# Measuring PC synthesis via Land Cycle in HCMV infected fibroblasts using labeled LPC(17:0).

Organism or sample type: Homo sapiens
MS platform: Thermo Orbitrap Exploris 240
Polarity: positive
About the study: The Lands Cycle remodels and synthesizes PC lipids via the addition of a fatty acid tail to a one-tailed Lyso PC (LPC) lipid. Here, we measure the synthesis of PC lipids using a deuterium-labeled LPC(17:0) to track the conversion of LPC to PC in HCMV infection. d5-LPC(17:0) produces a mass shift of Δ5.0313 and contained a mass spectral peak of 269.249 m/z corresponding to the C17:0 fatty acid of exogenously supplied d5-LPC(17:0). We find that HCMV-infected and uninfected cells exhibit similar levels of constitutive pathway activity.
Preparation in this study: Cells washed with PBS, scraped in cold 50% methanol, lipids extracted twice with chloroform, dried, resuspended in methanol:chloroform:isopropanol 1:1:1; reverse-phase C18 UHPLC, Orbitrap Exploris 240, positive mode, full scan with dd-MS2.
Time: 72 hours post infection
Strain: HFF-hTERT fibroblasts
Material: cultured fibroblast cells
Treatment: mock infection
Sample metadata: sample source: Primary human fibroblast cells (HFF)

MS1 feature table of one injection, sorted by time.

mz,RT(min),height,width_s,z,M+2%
405.2102,20.80,8.1e4,374,-,-
424.2175,20.85,1.4e5,445,1,-
507.3655,20.89,6.9e4,73,-,-
565.4346,20.89,4.1e4,153,-,-
363.1568,20.90,1.3e5,442,-,-
464.3733,20.91,1.3e5,153,-,-
436.2333,20.93,4.2e4,42,-,-
944.8629,20.96,3.9e4,52,-,-
701.2540,21.00,4.2e4,13,-,-
521.4394,21.08,8.4e4,115,-,-
516.3320,21.08,7.9e4,62,-,-
479.3925,21.09,1.9e5,323,-,-
550.2174,21.12,4.8e4,21,-,-
576.4175,21.17,4.4e4,18,-,-
616.4631,21.34,1.3e5,391,-,-
970.8785,21.34,4.0e4,11,-,-
312.3261,21.35,4.7e4,39,-,-
904.7451,21.35,4.4e4,55,-,-
302.3054,21.36,4.0e4,97,-,-
663.6118,21.37,4.1e4,45,-,-
414.2701,21.38,2.0e5,582,-,-
228.2322,21.38,5.3e4,71,-,-
285.1540,21.38,4.9e4,81,-,-
506.4204,21.42,6.3e4,38,-,-
902.7294,21.49,4.1e4,23,-,-
442.2947,21.50,1.3e5,359,-,-
474.3215,21.50,4.0e4,27,-,-
474.0711,21.57,1.1e5,192,-,-
288.2896,21.62,3.9e4,45,-,-
811.7582,21.67,4.3e4,32,-,-
330.3367,21.68,4.4e4,21,-,-
942.8478,21.68,4.2e4,39,1,-
536.4002,21.69,1.0e5,436,1,-
420.3448,21.69,5.7e4,137,-,-
513.8427,21.74,6.6e4,7,-,-
602.4474,21.75,6.9e4,84,1,-
718.5315,21.77,5.8e4,71,-,-
358.3681,21.78,1.1e5,253,-,-
704.5157,21.78,8.6e4,13,-,-
741.6799,21.78,5.2e4,41,-,-
766.5811,21.78,4.8e4,40,-,-
762.4577,21.80,4.2e4,42,-,-
463.2803,21.81,4.8e4,40,-,-
445.2695,21.82,5.7e4,8,-,-
613.5151,21.82,5.4e4,9,-,-
748.5417,21.82,4.7e4,8,-,-
435.3218,21.83,7.4e4,13,-,-
762.5578,21.83,4.1e4,13,-,-
360.3238,21.83,4.0e4,27,-,-
310.0086,21.84,8.3e4,76,-,-
476.3069,21.84,6.9e4,5,-,-
295.9566,21.86,1.3e5,17,-,-
520.3334,21.86,1.2e5,5,-,-
564.3590,21.86,1.2e5,5,1,-
446.2903,21.86,6.7e4,11,1,-
445.2334,21.88,1.8e5,6,1,-
415.1520,21.88,7.4e4,20,-,-
608.3855,21.89,8.4e4,5,-,-
505.1989,21.89,5.1e4,18,1,-
397.1414,21.91,6.6e4,15,1,-
420.8852,21.92,1.0e5,14,-,-
608.8772,21.93,1.0e5,12,1,-
556.8603,21.93,7.3e4,14,-,-
676.8649,21.93,5.6e4,12,-,-
760.8226,21.94,9.3e4,12,-,-
497.3819,21.94,8.9e4,11,-,-
579.4026,21.94,7.5e4,18,1,-
447.9041,21.94,7.2e4,13,-,-
607.4340,21.94,6.3e4,16,1,-
583.8793,21.94,5.0e4,12,-,-
974.8138,21.94,4.8e4,9,-,-
651.8668,21.94,4.3e4,14,-,-
692.8353,21.95,1.2e5,11,-,-
624.8479,21.95,8.4e4,11,-,-
425.1362,21.95,4.5e4,19,-,-
551.3714,21.95,4.1e4,17,1,-
635.4653,21.95,3.9e4,18,-,-
226.9515,21.96,4.3e5,15,1,-
702.8641,21.96,2.8e5,11,1,7
566.8889,21.96,2.7e5,11,-,-
770.8515,21.96,2.2e5,10,1,6
838.8388,21.96,1.9e5,9,1,-
906.8252,21.96,8.6e4,8,-,-
488.8728,21.96,8.3e4,13,-,-
828.8102,21.96,7.0e4,10,-,-
540.8896,21.96,6.9e4,13,-,-
719.8547,21.96,6.7e4,11,-,-
787.8417,21.96,5.9e4,10,-,-
694.8326,21.96,4.7e4,9,-,-
511.3976,21.96,4.2e4,11,-,-
498.9015,21.97,2.9e5,12,1,-
744.8520,21.97,7.0e4,11,-,-
439.1884,21.97,4.3e4,19,-,-
634.8765,21.99,2.2e5,11,1,-
278.2454,21.99,1.3e5,250,1,-
379.1308,21.99,1.0e5,16,-,-
628.8594,21.99,5.6e4,11,-,-
764.8344,21.99,5.4e4,11,-,-
696.8470,21.99,5.0e4,13,-,-
560.8720,21.99,4.4e4,15,-,-
362.9265,22.00,1.6e5,13,-,-
472.9021,22.00,7.6e4,16,-,-
431.9175,22.00,4.2e4,14,-,-
424.8971,22.01,6.9e4,21,-,-
429.2403,22.02,6.5e4,17,1,-
492.8846,22.02,4.9e4,16,-,-
513.8429,22.23,1.3e5,4,-,-
772.5859,22.42,4.5e4,4,-,-
765.6172,22.48,3.0e5,3,1,12
760.5860,22.48,2.3e5,3,1,-
779.6330,22.48,1.4e5,3,1,-
746.5702,22.48,1.2e5,3,1,24
758.5702,22.48,1.1e5,3,1,-
772.5857,22.48,1.0e5,3,1,-
751.6016,22.48,9.3e4,3,1,24
732.5545,22.48,8.9e4,3,1,-
786.6018,22.48,8.9e4,3,1,-
774.6013,22.48,7.2e4,3,1,-
789.6184,22.48,5.8e4,3,-,-
744.5547,22.48,5.6e4,3,1,-
765.6170,22.59,1.7e5,3,1,-
760.5856,22.59,1.5e5,3,1,-
746.5701,22.59,9.2e4,3,1,-
758.5704,22.59,8.5e4,3,1,-
786.6016,22.59,6.7e4,3,1,-
772.5856,22.59,6.6e4,4,-,-
732.5543,22.59,6.1e4,4,-,-
744.5545,22.59,4.4e4,4,1,-
513.8428,22.66,5.7e4,4,-,-
379.0138,22.66,5.5e4,3,-,-
918.3305,22.79,5.9e4,17,-,-
920.8082,22.80,4.3e4,13,2,-
918.8319,22.82,4.0e4,14,2,-
214.9176,23.27,8.1e4,89,-,-
350.8925,23.51,9.2e4,109,-,-
282.9050,23.69,1.0e5,102,-,-
418.8801,23.95,5.4e4,72,-,-
274.2741,26.50,1.0e5,14,1,-
295.1903,26.52,6.0e4,18,-,-
464.2643,26.53,7.4e4,9,1,-
359.2048,26.55,1.1e5,82,-,-
484.2691,26.56,2.3e5,80,1,-
704.5155,26.56,5.6e4,14,1,-
357.1472,26.56,4.5e4,11,-,-
521.3268,26.56,4.5e4,9,2,-
602.4472,26.56,4.1e4,18,-,-
760.5853,26.57,1.4e5,6,-,-
397.3318,26.57,1.3e5,3,-,-
543.3399,26.57,9.1e4,3,2,-
746.5672,26.57,8.2e4,3,-,-
642.5665,26.57,5.2e4,3,-,-
587.3665,26.57,4.6e4,11,-,-
732.5499,26.57,4.6e4,3,-,-
236.1726,26.57,4.1e4,8,-,-
302.3054,26.58,5.5e4,13,-,-
249.1849,26.58,4.2e4,13,-,-
221.1172,26.59,8.8e4,22,-,-
363.1567,26.59,6.2e4,14,-,-
720.4106,26.59,6.0e4,8,-,-
725.3660,26.59,5.0e4,9,-,-
418.2588,26.61,3.1e5,23,1,-
277.1798,26.61,7.3e4,23,-,-
309.2060,26.61,6.9e4,13,-,-
223.0637,26.61,6.2e4,21,-,-
483.2716,26.62,1.5e5,20,-,-
251.1642,26.62,6.3e4,30,-,-
453.2247,26.62,6.1e4,28,-,-
892.5416,26.62,5.6e4,12,-,-
617.4665,26.62,5.2e4,11,-,-
558.4210,26.62,4.1e4,14,-,-
478.3163,26.63,3.0e5,19,1,-
848.5155,26.63,7.2e4,9,-,-
550.3528,26.63,7.0e4,11,-,-
448.2693,26.63,6.8e4,22,-,-
423.2139,26.64,1.9e5,81,1,-
502.3526,26.64,9.1e4,21,-,-
562.4103,26.64,9.0e4,13,1,-
371.1628,26.64,7.7e4,14,-,-
804.4893,26.64,7.0e4,10,1,-
299.0617,26.64,6.8e4,30,-,-
514.3948,26.64,6.0e4,11,-,-
466.2587,26.65,1.6e5,17,1,-
616.4631,26.65,1.3e5,18,-,-
660.4893,26.65,1.1e5,12,1,-
471.2141,26.65,9.8e4,15,-,-
760.4631,26.65,5.6e4,13,1,-
639.8996,26.65,4.9e4,4,-,-
631.4821,26.65,4.1e4,7,-,-
327.0781,26.69,4.7e4,14,-,-
572.4367,26.70,1.6e5,13,1,-
528.4105,26.70,1.4e5,14,1,-
526.3162,26.70,1.3e5,18,1,-
484.3844,26.70,1.2e5,16,1,-
531.2715,26.70,8.3e4,16,1,-
574.3161,26.70,6.8e4,14,1,-
617.3847,26.70,6.0e4,9,2,-
718.5312,26.70,5.0e4,9,-,-
672.4105,26.70,5.0e4,11,1,-
385.1786,26.70,4.8e4,9,-,-
330.3367,26.70,4.5e4,11,-,-
